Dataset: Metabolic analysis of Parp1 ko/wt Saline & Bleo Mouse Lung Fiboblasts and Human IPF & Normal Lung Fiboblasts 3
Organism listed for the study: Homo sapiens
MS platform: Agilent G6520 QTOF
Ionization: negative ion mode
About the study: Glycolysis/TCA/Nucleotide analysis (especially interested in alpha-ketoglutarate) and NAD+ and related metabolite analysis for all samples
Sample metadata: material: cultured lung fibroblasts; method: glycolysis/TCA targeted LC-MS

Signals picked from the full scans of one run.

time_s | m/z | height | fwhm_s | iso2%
1042 | 272.086 | 8.1e2 | 21 | -
1042 | 650.035 | 8.0e2 | 27 | -
1043 | 582.073 | 3.1e3 | 10 | -
1043 | 942.013 | 2.7e3 | 17 | -
1043 | 318.976 | 1.9e3 | 24 | -
1043 | 420.011 | 1.9e3 | 5 | -
1043 | 717.966 | 1.4e3 | 17 | -
1043 | 630.941 | 1.1e3 | 13 | -
1043 | 241.012 | 8.6e2 | 16 | -
1043 | 408.884 | 8.2e2 | 12 | -
1043 | 147.039 | 8.1e2 | 15 | -
1044 | 885.011 | 2.3e3 | 11 | 22
1044 | 847.052 | 1.6e3 | 17 | -
1044 | 344.029 | 1.5e3 | 15 | -
1044 | 466.976 | 1.4e3 | 12 | -
1044 | 360.002 | 1.2e3 | 13 | -
1044 | 395.972 | 1.1e3 | 12 | -
1044 | 523.043 | 1.0e3 | 11 | -
1044 | 869.035 | 9.7e2 | 7 | -
1045 | 382.098 | 1.6e3 | 13 | -
1045 | 856.981 | 8.7e2 | 60 | -
1046 | 863.031 | 2.5e3 | 9 | -
1046 | 620.027 | 1.6e3 | 9 | -
1046 | 192.956 | 1.4e3 | 5 | -
1046 | 1042.040 | 1.3e3 | 79 | -
1046 | 272.091 | 1.0e3 | 11 | -
1046 | 960.964 | 7.9e2 | 10 | -
1047 | 282.023 | 2.6e3 | 11 | -
1047 | 900.988 | 1.8e3 | 12 | -
1047 | 404.033 | 1.1e3 | 6 | -
1047 | 304.057 | 9.3e2 | 14 | -
1047 | 379.999 | 8.9e2 | 9 | -
1048 | 583.060 | 1.5e3 | 6 | -
1048 | 447.059 | 1.5e3 | 10 | -
1048 | 640.956 | 1.5e3 | 9 | -
1048 | 950.059 | 1.0e3 | 8 | -
1049 | 463.034 | 2.7e3 | 12 | -
1049 | 522.039 | 2.4e3 | 13 | -
1049 | 122.025 | 1.4e3 | 12 | -
1049 | 660.962 | 1.3e3 | 16 | -
1049 | 132.939 | 1.2e3 | 27 | -
1049 | 174.041 | 1.2e3 | 25 | -
1049 | 166.015 | 1.0e3 | 15 | -
1049 | 662.952 | 9.4e2 | 17 | -
1050 | 313.042 | 1.9e3 | 11 | -
1050 | 276.090 | 1.7e3 | 12 | -
1050 | 676.940 | 1.7e3 | 15 | -
1050 | 247.042 | 1.7e3 | 18 | -
1050 | 384.010 | 1.6e3 | 11 | -
1050 | 678.933 | 1.4e3 | 11 | -
1050 | 664.114 | 1.4e3 | 11 | -
1050 | 624.982 | 1.4e3 | 11 | -
1050 | 670.096 | 1.3e3 | 5 | -
1050 | 256.238 | 1.2e3 | 7 | -
1050 | 457.967 | 1.0e3 | 17 | -
1050 | 516.048 | 9.2e2 | 15 | -
1051 | 337.055 | 1.8e3 | 8 | -
1051 | 360.984 | 1.5e3 | 14 | -
1051 | 396.957 | 1.4e3 | 8 | -
1051 | 404.021 | 1.3e3 | 7 | -
1051 | 378.979 | 1.2e3 | 25 | -
1051 | 763.987 | 1.2e3 | 12 | -
1051 | 445.035 | 1.0e3 | 13 | -
1051 | 297.068 | 8.8e2 | 11 | -
1051 | 380.987 | 8.8e2 | 10 | -
1052 | 121.029 | 2.7e3 | 11 | -
1052 | 420.000 | 2.4e3 | 11 | -
1052 | 394.952 | 2.4e3 | 18 | -
1052 | 165.019 | 2.3e3 | 9 | -
1052 | 738.932 | 1.9e3 | 10 | -
1052 | 337.052 | 1.8e3 | 14 | -
1052 | 428.060 | 1.1e3 | 14 | -
1052 | 421.990 | 1.1e3 | 11 | -
1052 | 693.114 | 1.0e3 | 10 | -
1052 | 368.037 | 9.8e2 | 12 | -
1052 | 345.011 | 9.8e2 | 9 | -
1052 | 726.028 | 9.6e2 | 10 | -
1052 | 280.021 | 8.2e2 | 4 | -
1052 | 398.954 | 8.0e2 | 8 | -
1053 | 700.975 | 3.0e3 | 11 | -
1053 | 722.957 | 2.1e3 | 11 | -
1053 | 685.004 | 1.7e3 | 13 | -
1053 | 755.976 | 1.1e3 | 14 | -
1053 | 325.027 | 1.0e3 | 12 | -
1053 | 134.042 | 9.7e2 | 16 | -
1054 | 481.985 | 2.1e3 | 13 | -
1054 | 466.012 | 1.4e3 | 13 | -
1055 | 173.007 | 2.5e3 | 78 | -
1055 | 458.959 | 1.4e3 | 12 | -
1055 | 344.032 | 1.1e3 | 19 | -
1055 | 579.961 | 9.8e2 | 10 | -
1055 | 145.012 | 8.8e2 | 11 | -
1056 | 706.991 | 1.9e3 | 114 | -
1056 | 984.009 | 1.1e3 | 8 | -
1056 | 285.099 | 9.8e2 | 65 | -
1056 | 171.101 | 9.1e2 | 42 | -
1056 | 442.986 | 7.8e2 | 12 | -
1057 | 421.001 | 2.6e3 | 17 | -
1057 | 118.964 | 8.0e2 | 20 | -
1059 | 304.922 | 9.9e2 | 16 | -
1061 | 234.906 | 1.7e3 | 8 | -
1061 | 132.029 | 9.0e2 | 40 | -
1062 | 492.928 | 8.2e2 | 37 | -
1064 | 176.982 | 2.1e3 | 91 | -
1064 | 284.267 | 9.3e2 | 32 | -
1064 | 570.790 | 9.1e2 | 10 | -
1064 | 288.828 | 8.1e2 | 21 | -
1064 | 247.046 | 8.0e2 | 7 | -
1065 | 156.929 | 1.9e3 | 36 | -
1065 | 135.030 | 1.1e3 | 25 | -
1066 | 246.990 | 8.8e2 | 5 | -
1066 | 448.773 | 8.3e2 | 7 | -
1066 | 252.846 | 8.1e2 | 11 | -
1067 | 306.835 | 9.5e2 | 17 | -
1067 | 305.041 | 8.8e2 | 6 | -
1068 | 444.025 | 9.5e2 | 12 | -
1068 | 490.785 | 8.3e2 | 7 | -
1070 | 354.858 | 1.2e3 | 17 | -
1070 | 260.025 | 8.0e2 | 11 | -
1071 | 350.827 | 1.8e3 | 16 | -
1071 | 472.817 | 1.8e3 | 29 | -
1071 | 135.028 | 1.1e3 | 9 | -
1071 | 274.877 | 7.9e2 | 7 | -
1072 | 570.793 | 1.4e3 | 21 | -
1072 | 252.849 | 9.7e2 | 9 | -
1073 | 488.790 | 3.8e3 | 28 | -
1073 | 508.759 | 1.0e3 | 32 | -
1073 | 143.107 | 9.3e2 | 50 | -
1073 | 386.788 | 8.0e2 | 16 | -
1074 | 450.835 | 3.8e3 | 28 | -
1074 | 178.972 | 3.5e3 | 39 | -
1074 | 706.724 | 1.2e3 | 21 | -
1074 | 292.856 | 1.1e3 | 10 | -
1074 | 434.856 | 9.8e2 | 27 | -
1074 | 530.749 | 9.4e2 | 13 | -
1075 | 354.855 | 9.9e2 | 24 | -
1075 | 562.721 | 8.8e2 | 21 | -
1076 | 426.791 | 1.7e3 | 37 | -
1076 | 306.831 | 1.2e3 | 12 | -
1076 | 390.809 | 1.1e3 | 7 | -
1076 | 308.826 | 1.1e3 | 44 | -
1076 | 444.760 | 1.1e3 | 39 | -
1076 | 452.814 | 9.9e2 | 25 | -
1076 | 526.748 | 9.7e2 | 9 | -
1076 | 662.677 | 8.0e2 | 6 | -
1077 | 412.877 | 1.2e3 | 10 | -
1077 | 698.655 | 7.9e2 | 11 | -
1078 | 959.991 | 2.5e3 | 11 | -
1078 | 1031.014 | 1.6e3 | 262 | -
1078 | 175.946 | 1.4e3 | 40 | -
1078 | 857.973 | 1.2e3 | 50 | -
1078 | 292.862 | 1.1e3 | 9 | -
1078 | 820.665 | 1.1e3 | 24 | -
1078 | 510.771 | 9.5e2 | 23 | -
1078 | 785.976 | 8.7e2 | 7 | -
1078 | 492.783 | 8.6e2 | 16 | -
1079 | 78.959 | 2.9e3 | 47 | -
1079 | 608.745 | 1.7e3 | 29 | -
1079 | 196.933 | 1.2e3 | 27 | -
1079 | 526.742 | 1.0e3 | 30 | -
1079 | 626.706 | 1.0e3 | 26 | -
1079 | 305.037 | 8.6e2 | 11 | -
1080 | 217.001 | 3.7e3 | 65 | -
1080 | 548.809 | 2.0e3 | 27 | -
1080 | 272.866 | 1.7e3 | 32 | -
1080 | 336.888 | 1.5e3 | 7 | -
1080 | 760.654 | 1.5e3 | 23 | -
1080 | 254.912 | 1.4e3 | 29 | -
1080 | 738.671 | 1.3e3 | 23 | -
1080 | 744.680 | 1.2e3 | 30 | -
1080 | 546.731 | 9.4e2 | 27 | -
1080 | 604.734 | 9.3e2 | 10 | -
1081 | 234.904 | 3.0e3 | 29 | -
1081 | 624.723 | 2.2e3 | 29 | -
1081 | 722.704 | 1.7e3 | 17 | -
1081 | 984.002 | 1.3e3 | 23 | -
1082 | 504.764 | 3.8e3 | 29 | -
1082 | 428.850 | 3.7e3 | 11 | -
1082 | 700.711 | 1.7e3 | 18 | -
1082 | 412.868 | 1.4e3 | 8 | -
1082 | 468.803 | 1.2e3 | 20 | -
1082 | 490.788 | 1.1e3 | 11 | -
1082 | 642.692 | 7.9e2 | 27 | -
1083 | 586.767 | 3.0e3 | 28 | -
1083 | 640.698 | 1.8e3 | 24 | -
1083 | 588.741 | 1.4e3 | 18 | -
1083 | 390.810 | 1.3e3 | 15 | -
1083 | 292.857 | 1.2e3 | 8 | -
1083 | 724.680 | 1.1e3 | 11 | -
1083 | 682.668 | 8.8e2 | 12 | -
1084 | 564.784 | 3.1e3 | 25 | -
1084 | 722.697 | 1.7e3 | 26 | -
1084 | 334.860 | 1.7e3 | 22 | -
1084 | 256.238 | 1.3e3 | 10 | -
1084 | 506.761 | 1.2e3 | 18 | -
1084 | 776.628 | 1.2e3 | 22 | -
1084 | 410.809 | 9.6e2 | 6 | -
1084 | 490.780 | 9.3e2 | 17 | -
1084 | 142.018 | 8.3e2 | 21 | -
1085 | 428.853 | 3.1e3 | 12 | -
